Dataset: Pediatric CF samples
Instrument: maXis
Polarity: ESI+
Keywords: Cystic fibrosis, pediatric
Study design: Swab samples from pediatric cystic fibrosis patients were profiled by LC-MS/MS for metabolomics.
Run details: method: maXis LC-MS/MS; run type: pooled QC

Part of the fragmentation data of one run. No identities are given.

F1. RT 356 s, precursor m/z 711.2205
| m/z | rel. int. |
|---|---|
| 336.118 | 5 |
| 398.091 | 43 |
| 399.092 | 8 |
| 416.100 | 100 |
| 417.103 | 21 |
| 418.105 | 3 |
| 711.219 | 3 |

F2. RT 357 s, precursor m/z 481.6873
| m/z | rel. int. |
|---|---|
| 165.112 | 4 |
| 268.090 | 11 |
| 287.122 | 4 |
| 297.088 | 5 |
| 297.108 | 6 |
| 306.977 | 5 |
| 307.100 | 7 |
| 310.199 | 4 |
| 311.102 | 28 |
| 312.103 | 7 |
| 318.117 | 3 |
| 321.110 | 3 |
| 325.123 | 100 |
| 325.266 | 4 |
| 326.124 | 20 |
| 326.250 | 5 |
| 327.116 | 3 |
| 333.138 | 5 |
| 334.126 | 24 |
| 336.119 | 34 |
| 337.122 | 9 |
| 341.008 | 4 |
| 342.115 | 18 |
| 362.900 | 4 |
| 372.121 | 4 |
| 383.132 | 3 |
| 464.130 | 3 |
| 465.076 | 6 |

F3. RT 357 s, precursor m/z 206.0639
| m/z | rel. int. |
|---|---|
| 83.064 | 15 |
| 100.026 | 12 |
| 105.038 | 15 |
| 107.049 | 11 |
| 118.033 | 11 |
| 119.017 | 13 |
| 136.049 | 14 |
| 147.047 | 11 |
| 148.986 | 14 |
| 156.082 | 9 |
| 157.055 | 13 |
| 160.119 | 12 |
| 160.985 | 12 |
| 178.063 | 12 |
| 179.003 | 11 |
| 180.087 | 10 |
| 184.069 | 12 |
| 184.113 | 100 |
| 185.116 | 27 |
| 186.120 | 10 |
| 193.080 | 15 |
| 194.063 | 19 |
| 197.014 | 12 |
| 198.009 | 10 |
| 202.011 | 14 |

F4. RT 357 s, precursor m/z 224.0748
| m/z | rel. int. |
|---|---|
| 97.986 | 7 |
| 106.077 | 9 |
| 111.079 | 6 |
| 113.979 | 8 |
| 117.069 | 6 |
| 117.998 | 8 |
| 134.012 | 12 |
| 138.003 | 7 |
| 139.001 | 9 |
| 141.038 | 6 |
| 152.007 | 10 |
| 156.083 | 6 |
| 162.135 | 7 |
| 165.058 | 9 |
| 170.046 | 8 |
| 183.104 | 6 |
| 184.002 | 9 |
| 184.110 | 83 |
| 185.105 | 14 |
| 190.048 | 7 |
| 192.044 | 8 |
| 199.057 | 9 |
| 201.043 | 7 |
| 212.106 | 100 |
| 213.110 | 6 |

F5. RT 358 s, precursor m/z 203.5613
| m/z | rel. int. |
|---|---|
| 84.960 | 38 |
| 100.130 | 39 |
| 105.030 | 29 |
| 123.078 | 24 |
| 123.959 | 58 |
| 131.004 | 31 |
| 133.017 | 36 |
| 152.032 | 24 |
| 156.079 | 48 |
| 161.998 | 35 |
| 164.949 | 34 |
| 169.088 | 28 |
| 172.072 | 26 |
| 174.128 | 24 |
| 182.093 | 23 |
| 184.113 | 100 |
| 185.112 | 37 |
| 202.014 | 27 |

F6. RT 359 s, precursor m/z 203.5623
| m/z | rel. int. |
|---|---|
| 84.961 | 53 |
| 105.045 | 30 |
| 141.023 | 24 |
| 143.997 | 32 |
| 160.087 | 23 |
| 164.079 | 23 |
| 170.067 | 28 |
| 176.914 | 25 |
| 184.112 | 100 |
| 185.113 | 49 |
| 193.080 | 24 |
| 197.019 | 29 |

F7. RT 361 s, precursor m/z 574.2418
| m/z | rel. int. |
|---|---|
| 125.095 | 5 |
| 163.070 | 4 |
| 206.028 | 5 |
| 210.958 | 4 |
| 217.071 | 5 |
| 261.115 | 11 |
| 308.092 | 5 |
| 334.099 | 7 |
| 336.120 | 100 |
| 337.097 | 12 |
| 337.120 | 11 |
| 342.996 | 4 |
| 358.809 | 5 |
| 365.138 | 32 |
| 366.137 | 18 |
| 367.024 | 4 |
| 367.154 | 4 |
| 383.379 | 5 |
| 391.970 | 5 |
| 412.791 | 5 |
| 436.832 | 6 |
| 438.145 | 4 |
| 452.949 | 6 |
| 457.170 | 6 |
| 471.813 | 5 |
| 483.205 | 5 |
| 503.001 | 4 |
| 503.724 | 5 |

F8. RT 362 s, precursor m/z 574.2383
| m/z | rel. int. |
|---|---|
| 230.927 | 6 |
| 233.127 | 8 |
| 242.182 | 8 |
| 261.117 | 12 |
| 267.154 | 7 |
| 290.927 | 8 |
| 306.856 | 9 |
| 318.839 | 7 |
| 328.021 | 7 |
| 336.118 | 100 |
| 336.163 | 6 |
| 337.117 | 74 |
| 348.850 | 6 |
| 365.133 | 60 |
| 366.130 | 12 |
| 376.765 | 7 |
| 376.860 | 11 |
| 386.853 | 7 |
| 406.979 | 6 |
| 427.113 | 10 |
| 443.947 | 6 |
| 475.750 | 5 |
| 476.760 | 9 |
| 495.867 | 6 |
| 526.060 | 5 |
| 548.178 | 9 |
| 572.672 | 9 |

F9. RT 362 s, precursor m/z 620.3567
| m/z | rel. int. |
|---|---|
| 103.005 | 7 |
| 193.088 | 6 |
| 197.011 | 7 |
| 249.181 | 6 |
| 268.109 | 11 |
| 289.915 | 6 |
| 294.097 | 7 |
| 307.233 | 7 |
| 336.120 | 100 |
| 337.124 | 29 |
| 338.110 | 11 |
| 373.092 | 6 |
| 396.911 | 8 |
| 397.220 | 7 |
| 421.017 | 5 |
| 426.770 | 7 |
| 432.811 | 5 |
| 439.871 | 7 |
| 444.870 | 5 |
| 470.792 | 5 |
| 474.300 | 5 |
| 475.222 | 5 |
| 558.879 | 5 |
| 603.591 | 6 |

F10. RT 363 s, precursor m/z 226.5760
| m/z | rel. int. |
|---|---|
| 95.049 | 27 |
| 105.033 | 100 |
| 116.987 | 21 |
| 123.012 | 15 |
| 134.010 | 36 |
| 149.094 | 19 |
| 151.109 | 20 |
| 169.994 | 14 |
| 175.043 | 30 |
| 183.034 | 23 |
| 184.111 | 90 |
| 197.014 | 19 |
| 199.052 | 22 |
| 200.077 | 20 |
| 211.047 | 21 |
| 212.104 | 97 |
| 215.014 | 36 |
| 215.038 | 15 |
| 219.878 | 17 |
| 225.051 | 20 |

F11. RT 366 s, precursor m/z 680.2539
| m/z | rel. int. |
|---|---|
| 336.120 | 42 |
| 337.105 | 47 |
| 338.107 | 14 |
| 365.135 | 100 |
| 366.140 | 28 |

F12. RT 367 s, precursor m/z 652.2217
| m/z | rel. int. |
|---|---|
| 336.118 | 29 |
| 337.104 | 100 |
| 338.108 | 17 |
| 339.109 | 4 |

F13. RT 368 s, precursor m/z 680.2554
| m/z | rel. int. |
|---|---|
| 336.119 | 21 |
| 337.104 | 46 |
| 365.134 | 100 |
| 366.141 | 24 |

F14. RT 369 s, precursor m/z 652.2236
| m/z | rel. int. |
|---|---|
| 336.119 | 19 |
| 337.103 | 100 |
| 338.108 | 20 |
| 339.110 | 4 |

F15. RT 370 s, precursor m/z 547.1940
| m/z | rel. int. |
|---|---|
| 164.927 | 6 |
| 177.091 | 7 |
| 233.077 | 14 |
| 234.082 | 4 |
| 235.136 | 11 |
| 269.050 | 6 |
| 289.103 | 5 |
| 311.254 | 6 |
| 316.872 | 6 |
| 336.215 | 8 |
| 337.104 | 100 |
| 338.101 | 17 |
| 339.110 | 4 |
| 356.258 | 5 |
| 360.817 | 5 |
| 365.121 | 4 |
| 386.837 | 5 |
| 387.913 | 4 |
| 397.027 | 4 |
| 408.885 | 5 |
| 433.818 | 6 |
| 443.156 | 4 |
| 464.078 | 5 |
| 495.088 | 5 |
| 495.252 | 4 |

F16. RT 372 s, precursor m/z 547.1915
| m/z | rel. int. |
|---|---|
| 201.072 | 6 |
| 233.085 | 12 |
| 234.076 | 4 |
| 251.124 | 4 |
| 287.909 | 4 |
| 291.112 | 5 |
| 318.833 | 4 |
| 325.109 | 5 |
| 334.866 | 4 |
| 336.127 | 12 |
| 337.104 | 100 |
| 337.208 | 5 |
| 338.106 | 14 |
| 339.114 | 5 |
| 365.146 | 3 |
| 407.055 | 4 |
| 412.868 | 4 |
| 438.888 | 4 |
| 454.749 | 4 |
| 491.956 | 3 |
| 499.975 | 3 |
| 506.754 | 4 |
| 509.003 | 3 |
| 527.315 | 4 |

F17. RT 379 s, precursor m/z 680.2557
| m/z | rel. int. |
|---|---|
| 336.123 | 5 |
| 337.104 | 49 |
| 338.103 | 7 |
| 365.135 | 100 |
| 366.137 | 24 |
| 367.141 | 7 |

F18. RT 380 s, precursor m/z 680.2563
| m/z | rel. int. |
|---|---|
| 336.121 | 4 |
| 337.103 | 40 |
| 338.108 | 14 |
| 365.134 | 100 |
| 366.140 | 12 |

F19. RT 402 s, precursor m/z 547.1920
| m/z | rel. int. |
|---|---|
| 189.018 | 9 |
| 229.074 | 8 |
| 233.078 | 17 |
| 234.174 | 7 |
| 235.081 | 5 |
| 266.951 | 8 |
| 312.872 | 5 |
| 331.217 | 5 |
| 337.100 | 100 |
| 338.105 | 27 |
| 338.145 | 5 |
| 338.749 | 5 |
| 339.112 | 8 |
| 344.811 | 8 |
| 361.853 | 7 |
| 418.803 | 6 |
| 420.992 | 6 |
| 447.051 | 8 |
| 448.726 | 5 |
| 460.107 | 9 |
| 464.865 | 5 |
| 479.338 | 5 |
| 480.907 | 8 |
| 526.666 | 5 |
| 543.959 | 4 |

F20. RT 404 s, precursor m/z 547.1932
| m/z | rel. int. |
|---|---|
| 161.068 | 10 |
| 169.088 | 9 |
| 233.077 | 10 |
| 234.078 | 9 |
| 250.997 | 7 |
| 252.088 | 5 |
| 309.195 | 7 |
| 315.104 | 5 |
| 323.977 | 9 |
| 337.101 | 100 |
| 337.163 | 6 |
| 338.066 | 5 |
| 338.116 | 16 |
| 338.145 | 7 |
| 338.210 | 6 |
| 355.106 | 8 |
| 365.132 | 6 |
| 395.272 | 5 |
| 396.811 | 7 |
| 446.820 | 6 |
| 461.992 | 5 |
| 481.097 | 5 |

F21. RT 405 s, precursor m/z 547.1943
| m/z | rel. int. |
|---|---|
| 125.033 | 4 |
| 157.032 | 5 |
| 233.077 | 27 |
| 234.080 | 10 |
| 262.887 | 4 |
| 303.878 | 4 |
| 323.992 | 5 |
| 332.769 | 5 |
| 337.105 | 100 |
| 338.122 | 10 |
| 356.855 | 5 |
| 370.379 | 4 |
| 393.744 | 4 |
| 415.823 | 6 |
| 417.185 | 4 |
| 431.489 | 5 |
| 453.120 | 4 |
| 479.267 | 5 |
| 485.167 | 4 |
| 512.993 | 5 |
| 544.513 | 5 |

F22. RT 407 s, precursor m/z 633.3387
| m/z | rel. int. |
|---|---|
| 87.040 | 8 |
| 317.206 | 7 |
| 319.088 | 5 |
| 319.226 | 100 |
| 320.225 | 34 |
| 321.132 | 4 |
| 323.114 | 7 |
| 336.124 | 9 |
| 337.104 | 24 |
| 338.104 | 4 |
| 355.014 | 5 |
| 377.028 | 6 |
| 410.766 | 5 |
| 438.783 | 6 |
| 447.134 | 5 |
| 481.753 | 5 |
| 500.780 | 5 |
| 503.769 | 7 |
| 533.819 | 5 |
| 534.932 | 6 |
| 559.456 | 8 |
| 577.660 | 7 |
| 582.781 | 7 |
| 588.049 | 8 |
| 612.727 | 5 |

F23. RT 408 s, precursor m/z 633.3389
| m/z | rel. int. |
|---|---|
| 149.063 | 5 |
| 243.093 | 6 |
| 293.136 | 5 |
| 319.171 | 4 |
| 319.225 | 100 |
| 320.226 | 22 |
| 320.266 | 3 |
| 321.230 | 7 |
| 322.243 | 4 |
| 337.104 | 24 |
| 338.103 | 6 |
| 339.107 | 4 |
| 353.927 | 3 |
| 356.225 | 4 |
| 357.155 | 5 |
| 365.144 | 4 |
| 366.145 | 4 |
| 404.170 | 3 |
| 428.792 | 4 |
| 468.450 | 4 |
| 483.869 | 4 |
| 494.927 | 3 |
| 500.805 | 5 |
| 536.933 | 4 |
| 584.240 | 5 |
| 591.296 | 3 |
| 617.023 | 5 |

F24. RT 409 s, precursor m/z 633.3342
| m/z | rel. int. |
|---|---|
| 103.024 | 6 |
| 217.157 | 9 |
| 252.069 | 5 |
| 302.866 | 7 |
| 311.260 | 7 |
| 317.209 | 8 |
| 319.149 | 6 |
| 319.222 | 100 |
| 320.223 | 11 |
| 321.246 | 6 |
| 337.104 | 23 |
| 338.124 | 7 |
| 339.119 | 8 |
| 361.055 | 5 |
| 365.131 | 7 |
| 384.839 | 5 |
| 386.895 | 5 |
| 388.788 | 6 |
| 388.818 | 6 |
| 410.740 | 9 |
| 436.946 | 5 |
| 443.007 | 5 |
| 486.196 | 6 |
| 497.030 | 5 |
| 508.211 | 6 |
| 519.806 | 8 |
| 538.906 | 9 |
| 546.827 | 6 |

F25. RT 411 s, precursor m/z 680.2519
| m/z | rel. int. |
|---|---|
| 337.102 | 57 |
| 338.107 | 6 |
| 365.134 | 100 |
| 366.138 | 20 |
| 367.144 | 7 |

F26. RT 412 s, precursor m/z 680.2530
| m/z | rel. int. |
|---|---|
| 337.047 | 4 |
| 337.103 | 40 |
| 338.105 | 6 |
| 365.134 | 100 |
| 366.137 | 17 |
| 367.138 | 6 |

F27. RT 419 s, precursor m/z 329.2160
| m/z | rel. int. |
|---|---|
| 77.039 | 5 |
| 105.034 | 47 |
| 121.099 | 8 |
| 148.948 | 5 |
| 149.060 | 100 |
| 149.164 | 6 |
| 154.057 | 4 |
| 163.065 | 6 |
| 196.907 | 5 |
| 211.121 | 5 |
| 295.200 | 5 |
| 311.204 | 7 |
| 317.811 | 5 |
| 329.216 | 13 |

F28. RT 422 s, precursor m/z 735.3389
| m/z | rel. int. |
|---|---|
| 146.983 | 6 |
| 184.075 | 11 |
| 221.051 | 4 |
| 304.064 | 4 |
| 321.140 | 16 |
| 337.102 | 10 |
| 421.232 | 100 |
| 422.179 | 4 |
| 422.231 | 22 |
| 445.175 | 3 |
| 456.890 | 3 |
| 553.094 | 3 |

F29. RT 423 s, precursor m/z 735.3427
| m/z | rel. int. |
|---|---|
| 184.073 | 20 |
| 185.072 | 3 |
| 211.002 | 3 |
| 242.111 | 3 |
| 296.223 | 3 |
| 321.139 | 7 |
| 337.100 | 12 |
| 421.232 | 100 |
| 422.234 | 21 |
| 423.238 | 7 |
| 438.376 | 3 |
| 711.654 | 3 |

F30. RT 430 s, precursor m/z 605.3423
| m/z | rel. int. |
|---|---|
| 291.230 | 14 |
| 292.232 | 7 |
| 337.104 | 100 |
| 338.107 | 32 |
| 339.104 | 4 |
| 365.133 | 4 |
